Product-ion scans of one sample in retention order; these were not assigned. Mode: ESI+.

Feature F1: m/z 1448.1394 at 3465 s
1) [364.2521]=2
2) [603.6659]=9
3) [604.6370]=14
4) [605.6062]=7
5) [702.7501]=2
6) [703.6514]=3
7) [744.5672]=29
8) [745.7650]=34
9) [746.7436]=100
10) [969.0500]=2

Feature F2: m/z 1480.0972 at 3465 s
1) [718.6647]=8
2) [720.6406]=100
3) [733.8392]=9
4) [734.7223]=25
5) [746.7255]=37
6) [747.7354]=8
7) [760.6821]=73
8) [774.6578]=10
9) [943.7960]=13
10) [1421.1921]=7

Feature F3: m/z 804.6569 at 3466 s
1) [386.2667]=4
2) [418.3539]=12
3) [419.3548]=17
4) [420.3143]=9
5) [605.6245]=100
6) [619.6404]=7
7) [635.5965]=7
8) [745.5923]=5
9) [746.6747]=20
10) [786.5801]=5

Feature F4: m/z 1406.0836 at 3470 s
1) [339.3468]=30
2) [340.3357]=11
3) [364.2551]=52
4) [365.2560]=20
5) [562.6808]=25
6) [702.6050]=91
7) [703.5919]=100
8) [704.6420]=69
9) [925.9775]=25
10) [926.9022]=22

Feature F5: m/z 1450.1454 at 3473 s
1) [703.8929]=5
2) [704.8245]=6
3) [706.6574]=6
4) [718.8232]=5
5) [732.7149]=6
6) [744.6642]=12
7) [746.7049]=55
8) [747.7532]=100
9) [748.7595]=59
10) [970.1085]=9

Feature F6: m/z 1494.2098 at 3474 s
1) [98.9838]=5
2) [124.9996]=12
3) [184.0730]=100
4) [185.0766]=12
5) [186.0774]=2

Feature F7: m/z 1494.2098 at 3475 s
1) [746.6979]=85
2) [747.6876]=100
3) [748.6844]=19
4) [760.6505]=14
5) [761.7119]=14
6) [762.7969]=3
7) [929.6754]=6
8) [930.7465]=8
9) [931.7932]=2
10) [1434.2617]=5

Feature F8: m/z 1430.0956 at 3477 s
1) [339.3298]=28
2) [364.2946]=25
3) [390.3256]=50
4) [561.5779]=11
5) [587.6805]=13
6) [702.6298]=73
7) [710.7573]=8
8) [727.8383]=12
9) [728.6848]=100
10) [950.8556]=41

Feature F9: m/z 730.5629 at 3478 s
1) [184.0732]=80
2) [293.3030]=6
3) [339.2891]=63
4) [340.2924]=100
5) [341.2953]=63
6) [390.2769]=10
7) [391.2798]=14
8) [392.2831]=11
9) [712.5572]=3
10) [730.5738]=4

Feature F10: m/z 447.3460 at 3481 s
1) [85.0913]=25
2) [99.0563]=17
3) [141.0853]=77
4) [148.9502]=8
5) [289.0886]=100
6) [307.2066]=33
7) [429.4418]=4
8) [431.0566]=4

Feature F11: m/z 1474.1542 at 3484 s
1) [729.5863]=9
2) [744.6600]=28
3) [746.5594]=37
4) [758.8324]=12
5) [772.6036]=100
6) [773.3142]=16
7) [875.9004]=10
8) [994.9429]=21
9) [1022.7749]=8
10) [1420.3640]=8

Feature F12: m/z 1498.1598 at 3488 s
1) [722.7765]=49
2) [746.7787]=28
3) [749.8016]=30
4) [750.7717]=51
5) [761.9183]=24
6) [763.7664]=20
7) [768.8481]=13
8) [796.6283]=24
9) [797.8217]=100
10) [1234.9945]=19

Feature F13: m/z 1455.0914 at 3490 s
1) [390.2987]=31
2) [392.3074]=48
3) [563.6931]=51
4) [703.6741]=34
5) [704.7181]=30
6) [728.6377]=86
7) [752.6901]=100
8) [753.6959]=69
9) [754.7027]=24
10) [976.9563]=26

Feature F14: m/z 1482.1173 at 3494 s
1) [720.7722]=100
2) [721.7775]=51
3) [734.7342]=49
4) [736.7585]=52
5) [746.7466]=74
6) [747.7659]=96
7) [748.8062]=48
8) [761.0968]=30
9) [761.8630]=64
10) [762.7935]=83

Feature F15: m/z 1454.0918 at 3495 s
1) [141.9743]=6
2) [184.0731]=100
3) [208.9982]=7
4) [223.8682]=5
5) [339.2900]=16
6) [361.2737]=14
7) [631.0812]=6
8) [876.5615]=6
9) [1001.9339]=5
10) [1353.0206]=5

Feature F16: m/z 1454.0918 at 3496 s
1) [361.2401]=10
2) [364.2532]=13
3) [392.2915]=33
4) [561.5596]=6
5) [611.5745]=9
6) [702.6216]=35
7) [734.6646]=5
8) [752.5771]=100
9) [952.9589]=15
10) [974.8547]=14

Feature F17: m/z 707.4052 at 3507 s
1) [183.9578]=66
2) [321.9995]=38
3) [333.3856]=30
4) [351.3293]=100
5) [561.5499]=10
6) [565.6671]=13
7) [566.6756]=21
8) [583.5400]=18
9) [609.6540]=21
10) [690.1993]=64

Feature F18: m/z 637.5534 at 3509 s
1) [213.0840]=3
2) [289.3458]=6
3) [293.2487]=3
4) [305.2659]=9
5) [307.3117]=100
6) [311.1812]=6
7) [313.3010]=3
8) [333.3840]=4
9) [581.4020]=14
10) [619.6473]=26

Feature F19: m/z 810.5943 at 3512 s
1) [146.9817]=100
2) [184.0732]=70
3) [467.2532]=5
4) [605.5502]=50
5) [606.5530]=7
6) [627.5314]=79
7) [628.5354]=11
8) [751.5237]=26
9) [752.5288]=4
10) [810.5977]=10

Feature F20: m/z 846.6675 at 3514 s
1) [183.9853]=32
2) [552.5062]=4
3) [660.8320]=7
4) [661.7316]=50
5) [663.7864]=5
6) [705.7115]=6
7) [786.6288]=20
8) [787.6847]=100
9) [788.7403]=80
10) [828.9209]=3

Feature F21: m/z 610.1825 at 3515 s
1) [149.0447]=14
2) [221.0842]=31
3) [239.0949]=9
4) [266.9988]=12
5) [281.0510]=20
6) [285.0095]=20
7) [299.0615]=13
8) [355.0697]=100
9) [400.9842]=15
10) [415.0365]=10

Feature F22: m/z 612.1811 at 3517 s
1) [149.0448]=87
2) [221.0844]=97
3) [266.9990]=54
4) [281.0512]=57
5) [285.0096]=100
6) [286.0100]=47
7) [287.0067]=70
8) [355.0701]=57
9) [357.0675]=83
10) [402.9828]=57

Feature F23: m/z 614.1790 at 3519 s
1) [149.0447]=19
2) [221.0841]=28
3) [223.0807]=26
4) [283.0482]=22
5) [287.0064]=19
6) [355.0696]=23
7) [356.0703]=33
8) [357.0674]=100
9) [358.0678]=49
10) [359.0653]=62

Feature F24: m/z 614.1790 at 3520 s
1) [269.1609]=4
2) [283.0770]=5
3) [355.0884]=19
4) [356.1146]=27
5) [357.1126]=100
6) [358.0866]=55
7) [359.0979]=67
8) [373.1322]=4
9) [581.1325]=10
10) [597.3105]=5

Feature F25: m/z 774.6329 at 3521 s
1) [184.0132]=100
2) [184.9834]=18
3) [186.0073]=3
4) [414.3264]=3
5) [633.6583]=6
6) [651.6320]=2
7) [731.6075]=34

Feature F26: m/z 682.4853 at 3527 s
1) [226.2790]=11
2) [259.1972]=12
3) [283.2191]=15
4) [536.6660]=15
5) [537.6114]=23
6) [609.6473]=14
7) [624.4666]=17
8) [647.5276]=13
9) [664.6152]=59
10) [665.6398]=100

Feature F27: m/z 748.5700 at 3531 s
1) [184.0335]=100
2) [185.0191]=26
3) [186.0023]=7
4) [605.6476]=8
5) [606.6799]=15
6) [607.6875]=98

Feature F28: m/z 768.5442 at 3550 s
1) [120.9660]=46
2) [146.9817]=25
3) [164.0082]=88
4) [184.0733]=50
5) [563.5395]=25
6) [585.5224]=12
7) [605.5504]=94
8) [627.5316]=100
9) [709.5143]=46
10) [725.5084]=21

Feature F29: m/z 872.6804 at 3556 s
1) [184.0729]=100
2) [222.0143]=4
3) [255.2415]=2
4) [309.2777]=43
5) [339.8233]=3
6) [520.2040]=3
7) [687.6168]=3
8) [731.5955]=3
9) [769.3204]=3
10) [790.5356]=11

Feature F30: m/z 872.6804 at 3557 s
1) [309.2917]=85
2) [687.7385]=85
3) [731.6049]=86
4) [771.6329]=24
5) [790.6337]=33
6) [812.6582]=40
7) [813.7081]=60
8) [814.7483]=100
9) [854.5753]=48
10) [855.7468]=20

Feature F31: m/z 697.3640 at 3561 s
1) [305.2741]=20
2) [323.2868]=100
3) [340.0164]=28
4) [678.8486]=4
5) [680.2426]=69

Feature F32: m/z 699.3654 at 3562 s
1) [305.3558]=16
2) [306.3103]=7
3) [323.3834]=77
4) [324.3483]=34
5) [325.4007]=38
6) [340.0061]=13
7) [341.0110]=8
8) [341.9958]=21
9) [680.7033]=8
10) [682.2626]=100

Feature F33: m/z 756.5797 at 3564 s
1) [146.9816]=9
2) [184.0731]=9
3) [363.2892]=57
4) [364.2921]=100
5) [365.2951]=60
6) [392.2935]=12
7) [392.3196]=11
8) [393.2953]=19
9) [394.2981]=9
10) [697.5157]=20

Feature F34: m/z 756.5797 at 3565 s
1) [363.3642]=17
2) [364.3640]=38
3) [365.3418]=27
4) [392.3862]=68
5) [393.3779]=100
6) [394.3456]=46
7) [615.7072]=17
8) [697.6413]=28
9) [737.7014]=8
10) [738.7109]=25

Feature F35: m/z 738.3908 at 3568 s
1) [163.9218]=2
2) [294.3090]=9
3) [295.3150]=11
4) [378.3141]=9
5) [400.3530]=6
6) [414.3865]=3
7) [597.6999]=5
8) [615.6288]=3
9) [695.5906]=100
10) [720.3590]=3

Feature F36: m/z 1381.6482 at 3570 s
1) [429.2445]=53
2) [582.6643]=22
3) [757.7152]=27
4) [814.8514]=100
5) [815.7247]=51
6) [816.7859]=46
7) [852.8669]=31
8) [1016.7891]=41
9) [1121.9521]=28
10) [1265.3057]=27

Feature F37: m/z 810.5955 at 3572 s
1) [146.9816]=100
2) [184.0731]=32
3) [265.2523]=3
4) [467.2532]=6
5) [605.5499]=53
6) [627.5311]=75
7) [751.5233]=20
8) [810.5980]=7

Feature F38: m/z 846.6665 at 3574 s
1) [183.9947]=17
2) [659.7144]=8
3) [661.6088]=100
4) [663.7332]=7
5) [705.7090]=81
6) [786.5846]=8
7) [787.6268]=60
8) [788.6622]=40
9) [803.6279]=32
10) [828.8208]=10

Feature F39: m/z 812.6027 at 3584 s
1) [146.9818]=94
2) [184.0733]=95
3) [207.9981]=31
4) [605.5500]=16
5) [606.5532]=43
6) [627.5312]=21
7) [628.5347]=100
8) [629.5386]=24
9) [752.5269]=64
10) [753.5320]=18

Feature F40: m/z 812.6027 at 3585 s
1) [184.0029]=8
2) [207.9216]=2
3) [605.6392]=3
4) [627.6526]=12
5) [628.6433]=18
6) [629.6289]=5
7) [725.6787]=3
8) [751.7761]=11
9) [752.6572]=100
10) [753.6000]=33

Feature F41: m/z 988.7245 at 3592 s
1) [825.2141]=15
2) [825.8953]=100
3) [826.8440]=99
4) [832.7040]=12
5) [842.9540]=12
6) [857.8292]=20
7) [928.8935]=26
8) [929.9298]=13
9) [930.9570]=13
10) [970.2300]=16

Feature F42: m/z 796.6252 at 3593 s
1) [184.0391]=38
2) [615.7423]=2
3) [655.6693]=100
4) [736.6980]=17
5) [737.6879]=12
6) [752.6562]=2

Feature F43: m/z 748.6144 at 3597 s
1) [184.0209]=100
2) [185.0140]=22
3) [186.0980]=8
4) [364.3934]=14
5) [385.3683]=6
6) [563.6726]=4
7) [605.6370]=7
8) [606.6957]=11
9) [607.6982]=81
10) [730.7656]=4

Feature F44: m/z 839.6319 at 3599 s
1) [184.0072]=100
2) [207.9473]=4
3) [633.6830]=4
4) [654.7479]=4
5) [655.6648]=95
6) [753.7009]=5
7) [781.0170]=4
8) [781.7165]=13
9) [782.6176]=8
10) [797.6688]=3

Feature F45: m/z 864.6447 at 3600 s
1) [183.9843]=100
2) [578.4733]=5
3) [679.7191]=24
4) [681.6838]=6
5) [777.6678]=6
6) [782.6733]=39
7) [804.7643]=10
8) [805.8053]=23
9) [806.8792]=3
10) [846.8279]=7

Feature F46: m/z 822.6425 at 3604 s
1) [184.0390]=40
2) [681.7434]=100
3) [762.6424]=10
4) [763.7093]=20

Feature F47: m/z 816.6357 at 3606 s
1) [184.0077]=100
2) [185.0004]=29
3) [186.0494]=8
4) [605.7399]=4
5) [631.6630]=58
6) [675.7458]=3
7) [693.5378]=5
8) [757.7194]=24
9) [773.5620]=11
10) [798.8744]=4

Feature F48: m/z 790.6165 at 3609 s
1) [184.0308]=93
2) [185.0165]=16
3) [186.0204]=4
4) [605.6865]=100
5) [649.6629]=2
6) [747.6661]=3

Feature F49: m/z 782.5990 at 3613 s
1) [146.9816]=100
2) [184.0731]=56
3) [264.2683]=23
4) [389.3048]=17
5) [390.3082]=25
6) [577.5042]=28
7) [577.5777]=16
8) [599.4938]=49
9) [641.5441]=12
10) [723.5314]=51

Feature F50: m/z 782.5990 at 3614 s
1) [389.3845]=27
2) [390.3873]=43
3) [391.4150]=21
4) [392.3850]=85
5) [393.3485]=100
6) [394.3412]=36
7) [602.6984]=20
8) [641.7310]=21
9) [723.6570]=89
10) [764.7191]=20

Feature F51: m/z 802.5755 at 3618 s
1) [184.0234]=11
2) [414.3715]=9
3) [491.3835]=3
4) [509.3708]=4
5) [603.6832]=2
6) [661.7019]=13
7) [679.6871]=8
8) [759.6761]=100

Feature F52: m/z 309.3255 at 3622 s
1) [177.0866]=10
2) [194.1322]=13
3) [218.1251]=13
4) [235.2057]=12
5) [249.9015]=14
6) [251.0458]=14
7) [265.1855]=11
8) [282.1690]=10
9) [291.3414]=100
10) [293.2141]=22

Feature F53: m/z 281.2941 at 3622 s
1) [128.0121]=5
2) [177.1236]=11
3) [184.2149]=10
4) [195.0959]=5
5) [225.1602]=4
6) [235.1194]=5
7) [247.1761]=54
8) [263.2135]=26
9) [264.3229]=33
10) [265.2054]=100

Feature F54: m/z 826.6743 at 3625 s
1) [120.9659]=9
2) [164.0080]=7
3) [184.0731]=100
4) [185.0767]=12
5) [186.0777]=5
6) [222.0137]=10
7) [335.3304]=5
8) [487.2219]=6
9) [685.5532]=15
10) [783.5265]=18

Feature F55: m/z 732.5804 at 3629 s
1) [184.0732]=100
2) [339.2892]=32
3) [340.2925]=56
4) [341.2955]=32
5) [364.2605]=7
6) [365.2644]=10
7) [367.3206]=39
8) [368.3239]=69
9) [369.3267]=48
10) [393.2955]=9

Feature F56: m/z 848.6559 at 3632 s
1) [124.9996]=2
2) [184.0732]=26
3) [484.3230]=2
4) [668.5961]=1
5) [686.6058]=1
6) [848.6570]=100

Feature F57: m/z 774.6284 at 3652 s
1) [184.0179]=100
2) [185.0061]=16
3) [186.0181]=3
4) [504.4510]=3
5) [505.4490]=5
6) [731.6163]=4

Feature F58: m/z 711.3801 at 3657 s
1) [339.9735]=53
2) [442.2625]=39
3) [565.6179]=92
4) [587.6693]=51
5) [590.7371]=100
6) [591.6484]=96
7) [612.6866]=96
8) [613.6074]=52
9) [693.8687]=64
10) [694.5613]=100

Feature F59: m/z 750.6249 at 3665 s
1) [124.9998]=4
2) [146.9816]=3
3) [184.0731]=100
4) [185.0767]=23
5) [186.0774]=10
6) [294.3147]=3
7) [626.5829]=13

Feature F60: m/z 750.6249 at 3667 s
1) [183.9676]=100
2) [184.9730]=25
3) [185.9499]=6
4) [626.6670]=17
5) [750.6316]=3

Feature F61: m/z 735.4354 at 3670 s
1) [95.0851]=6
2) [97.1008]=4
3) [109.1010]=4
4) [111.1165]=2
5) [124.9996]=2
6) [146.9817]=17
7) [184.0732]=100
8) [185.0768]=11
9) [307.2993]=4
10) [322.0139]=8

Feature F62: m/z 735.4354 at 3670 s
1) [183.9852]=71
2) [322.0058]=26
3) [361.3854]=34
4) [379.4160]=100
5) [589.6381]=21
6) [593.6888]=49
7) [594.6763]=34
8) [611.6501]=36
9) [717.8652]=13
10) [718.5223]=24

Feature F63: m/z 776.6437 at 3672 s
1) [184.0010]=100
2) [185.0121]=19
3) [185.9877]=4
4) [652.7039]=61

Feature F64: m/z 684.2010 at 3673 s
1) [149.0447]=27
2) [221.0842]=45
3) [225.0427]=26
4) [281.0509]=18
5) [285.0094]=17
6) [341.0173]=100
7) [355.0698]=64
8) [359.0282]=70
9) [400.9841]=15
10) [429.0880]=38

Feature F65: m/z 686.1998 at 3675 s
1) [149.0447]=63
2) [221.0841]=73
3) [225.0427]=48
4) [341.0172]=100
5) [342.0177]=63
6) [343.0152]=96
7) [355.0697]=50
8) [357.0670]=47
9) [359.0281]=71
10) [361.0256]=72

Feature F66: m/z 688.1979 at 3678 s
1) [149.0446]=39
2) [221.0841]=38
3) [341.0168]=35
4) [342.0179]=41
5) [343.0150]=100
6) [344.0152]=41
7) [345.0130]=39
8) [357.0672]=67
9) [361.0253]=68
10) [431.0858]=33

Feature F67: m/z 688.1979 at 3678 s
1) [342.9934]=15
2) [344.0116]=7
3) [357.0572]=21
4) [358.0836]=10
5) [359.0690]=12
6) [429.0905]=17
7) [430.1411]=23
8) [431.1084]=100
9) [432.1209]=57
10) [433.1040]=87

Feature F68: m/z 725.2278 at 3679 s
1) [361.2772]=23
2) [362.3167]=17
3) [364.2584]=100
4) [365.2655]=32
5) [600.6464]=32
6) [627.6862]=15
7) [666.5333]=26
8) [681.5558]=36
9) [706.5686]=15
10) [707.6553]=22

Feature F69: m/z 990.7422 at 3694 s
1) [648.6594]=65
2) [697.8173]=11
3) [796.8174]=13
4) [810.7333]=35
5) [826.4234]=15
6) [828.8246]=9
7) [928.5473]=9
8) [934.7498]=9
9) [972.8337]=100
10) [982.1306]=10

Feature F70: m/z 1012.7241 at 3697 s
1) [850.7868]=100
2) [851.7737]=16

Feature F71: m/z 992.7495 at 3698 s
1) [363.9429]=23
2) [627.6174]=18
3) [635.6822]=19
4) [650.8529]=23
5) [770.7988]=19
6) [794.5324]=18
7) [810.6891]=44
8) [933.5731]=34
9) [975.0892]=100
10) [975.9122]=56

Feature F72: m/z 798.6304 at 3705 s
1) [184.0445]=13
2) [616.8730]=8
3) [617.7836]=38
4) [618.7498]=13
5) [619.7689]=4
6) [635.7714]=16
7) [636.7486]=5
8) [737.8615]=11
9) [738.7253]=100
10) [739.6615]=30

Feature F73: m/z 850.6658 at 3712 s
1) [184.0042]=100
2) [184.8652]=2
3) [564.5488]=2
4) [651.7279]=9
5) [667.6533]=4
6) [708.8369]=3
7) [709.7440]=42
8) [790.6997]=6
9) [791.6784]=19

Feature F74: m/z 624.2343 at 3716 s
1) [147.0656]=16
2) [149.0448]=45
3) [207.0323]=26
4) [221.0842]=100
5) [225.0428]=72
6) [239.0950]=31
7) [281.0510]=33
8) [295.1032]=10
9) [299.0618]=22
10) [605.6426]=6

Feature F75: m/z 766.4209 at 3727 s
1) [183.9860]=11
2) [603.6500]=4
3) [625.7371]=15
4) [641.7842]=5
5) [643.6564]=4
6) [668.6027]=23
7) [707.6100]=50
8) [723.6438]=100
9) [748.7544]=5
10) [749.7679]=4

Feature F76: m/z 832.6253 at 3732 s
1) [119.0853]=4
2) [131.0854]=5
3) [184.0732]=100
4) [185.0766]=5
5) [359.2577]=21
6) [376.3931]=7
7) [387.2887]=20
8) [446.3379]=5
9) [474.3705]=9
10) [481.9461]=16

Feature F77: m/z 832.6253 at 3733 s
1) [359.2866]=16
2) [387.3032]=10
3) [420.3661]=6
4) [446.3732]=47
5) [472.4014]=9
6) [474.4148]=100
7) [482.0344]=4
8) [691.6671]=5
9) [773.6651]=4
10) [814.7237]=20

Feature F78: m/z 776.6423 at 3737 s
1) [183.9662]=100
2) [184.9547]=22
3) [185.9659]=5
4) [652.6863]=16
5) [776.6423]=2

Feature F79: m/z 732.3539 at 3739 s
1) [117.0291]=4
2) [184.0728]=56
3) [186.9977]=4
4) [191.0897]=4
5) [266.2859]=5
6) [408.9182]=4
7) [456.2918]=4
8) [505.2096]=4
9) [732.3517]=100

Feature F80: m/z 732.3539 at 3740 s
1) [183.9963]=74
2) [339.2878]=6
3) [340.3687]=7
4) [341.2964]=6
5) [392.2864]=25
6) [393.3215]=34
7) [394.3074]=19
8) [591.6271]=100
9) [713.7654]=10
10) [714.6957]=17

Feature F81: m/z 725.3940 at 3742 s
1) [333.3137]=35
2) [339.9745]=26
3) [351.3843]=100
4) [364.2665]=3
5) [706.2225]=3
6) [707.3892]=6
7) [708.4505]=38

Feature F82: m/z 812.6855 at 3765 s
1) [264.2495]=4
2) [619.7189]=6
3) [630.9284]=24
4) [631.7535]=100
5) [632.6609]=25
6) [633.6805]=11
7) [648.7408]=9
8) [649.7007]=47
9) [650.6669]=11
10) [752.6520]=4

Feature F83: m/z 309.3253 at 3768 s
1) [309.2033]=1
2) [309.2200]=1
3) [309.2361]=1
4) [309.2528]=1
5) [309.2691]=1
6) [309.3261]=100
7) [309.3839]=1

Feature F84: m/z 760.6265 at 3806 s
1) [184.0360]=22
2) [281.0830]=15
3) [283.0441]=10
4) [420.3899]=8
5) [421.4017]=12
6) [431.1562]=9
7) [503.1804]=7
8) [504.2617]=8
9) [505.1894]=19
10) [619.6837]=100

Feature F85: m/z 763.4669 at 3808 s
1) [149.0447]=5
2) [184.0731]=100
3) [185.0767]=11
4) [186.0774]=4
5) [282.0514]=3
6) [283.0479]=5
7) [301.0587]=3
8) [322.0142]=5
9) [343.0144]=3
10) [344.0161]=3

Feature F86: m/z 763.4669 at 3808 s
1) [183.9836]=89
2) [282.9985]=35
3) [321.9900]=26
4) [389.4230]=47
5) [407.4016]=100
6) [506.0905]=35
7) [507.1142]=29
8) [508.1055]=32
9) [621.7418]=53
10) [746.1830]=36

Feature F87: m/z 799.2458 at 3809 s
1) [184.0283]=97
2) [185.0497]=5
3) [657.7222]=16
4) [658.8782]=5
5) [738.6501]=12
6) [739.7022]=100
7) [740.7467]=21
8) [755.5955]=8
9) [780.9453]=15
10) [781.7808]=20

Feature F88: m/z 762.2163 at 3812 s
1) [149.0446]=15
2) [184.0730]=100
3) [185.0765]=13
4) [221.0838]=7
5) [281.0508]=12
6) [282.0512]=7
7) [283.0478]=15
8) [301.0580]=11
9) [343.0150]=11
10) [361.0263]=7

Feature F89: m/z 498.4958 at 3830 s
1) [240.2281]=3
2) [241.1880]=5
3) [268.2443]=6
4) [269.3146]=10
5) [296.2556]=3
6) [297.3727]=7
7) [353.4310]=2
8) [480.5534]=100

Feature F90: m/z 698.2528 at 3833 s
1) [147.0654]=15
2) [149.0446]=43
3) [207.0321]=22
4) [221.0841]=100
5) [225.0426]=57
6) [239.0948]=28
7) [281.0508]=41
8) [295.1027]=33
9) [299.0613]=26
10) [369.1213]=14

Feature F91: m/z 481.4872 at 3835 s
1) [388.4384]=5
2) [390.4305]=3
3) [405.4459]=2
4) [406.4391]=16
5) [407.4553]=5
6) [408.4567]=3
7) [426.4863]=100
8) [427.4484]=25

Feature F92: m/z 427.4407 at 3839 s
1) [244.2039]=45
2) [269.2175]=80
3) [287.2485]=53
4) [301.3190]=39
5) [314.3308]=53
6) [315.3064]=100
7) [328.4077]=39
8) [357.4336]=42
9) [407.4678]=37
10) [409.4012]=39

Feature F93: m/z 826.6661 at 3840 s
1) [183.9563]=100
2) [627.6660]=19
3) [646.7649]=3
4) [685.6821]=26
5) [725.5222]=6
6) [766.6874]=28
7) [767.6729]=63
8) [782.7608]=4
9) [783.6819]=19
10) [791.5772]=4

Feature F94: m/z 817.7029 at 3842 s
1) [184.0121]=100
2) [185.0291]=26
3) [186.0269]=8
4) [798.9060]=3
5) [799.8505]=23

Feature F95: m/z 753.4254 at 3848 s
1) [339.9843]=22
2) [361.3576]=37
3) [379.3625]=100
4) [392.3116]=3
5) [736.2548]=25

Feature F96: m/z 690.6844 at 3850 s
1) [183.9690]=22
2) [453.3460]=10
3) [496.5860]=100
4) [565.3865]=92
5) [579.3839]=29
6) [632.6877]=25
7) [655.6451]=9
8) [672.1605]=19
9) [672.7913]=63
10) [673.6285]=33

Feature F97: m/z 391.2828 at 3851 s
1) [71.0306]=14
2) [113.0222]=29
3) [148.9563]=100
4) [166.9535]=25
5) [261.0763]=14
6) [279.1202]=93
7) [373.3301]=10

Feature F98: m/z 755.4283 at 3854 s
1) [340.1105]=17
2) [341.0938]=11
3) [342.0462]=25
4) [361.4038]=44
5) [378.1839]=6
6) [379.4325]=100
7) [380.4674]=52
8) [381.4180]=82
9) [737.2883]=16
10) [738.3257]=45

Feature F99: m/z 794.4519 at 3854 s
1) [120.9659]=5
2) [124.9993]=3
3) [146.9816]=11
4) [164.0081]=7
5) [184.0730]=100
6) [185.0762]=3
7) [307.2993]=3
8) [589.5565]=3
9) [735.5293]=11
10) [751.5601]=7

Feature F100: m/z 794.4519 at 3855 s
1) [184.0040]=22
2) [611.6347]=4
3) [653.5804]=16
4) [669.7790]=5
5) [670.6697]=8
6) [734.7198]=9
7) [735.6439]=100
8) [737.7214]=3
9) [751.6111]=58
10) [776.7495]=3

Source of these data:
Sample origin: Homo sapiens
MS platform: LTQ Orbitrap Velos
Preparation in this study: MPLEx chloroform/methanol extraction; lipid (organic) phase dried and analysed by LC-MS/MS in positive mode on an LTQ Orbitrap Velos.
Method: lipidomics, positive mode
Treatment: mock infection
Time: 7 hours
Material: Calu-3 2B4 cells
Study: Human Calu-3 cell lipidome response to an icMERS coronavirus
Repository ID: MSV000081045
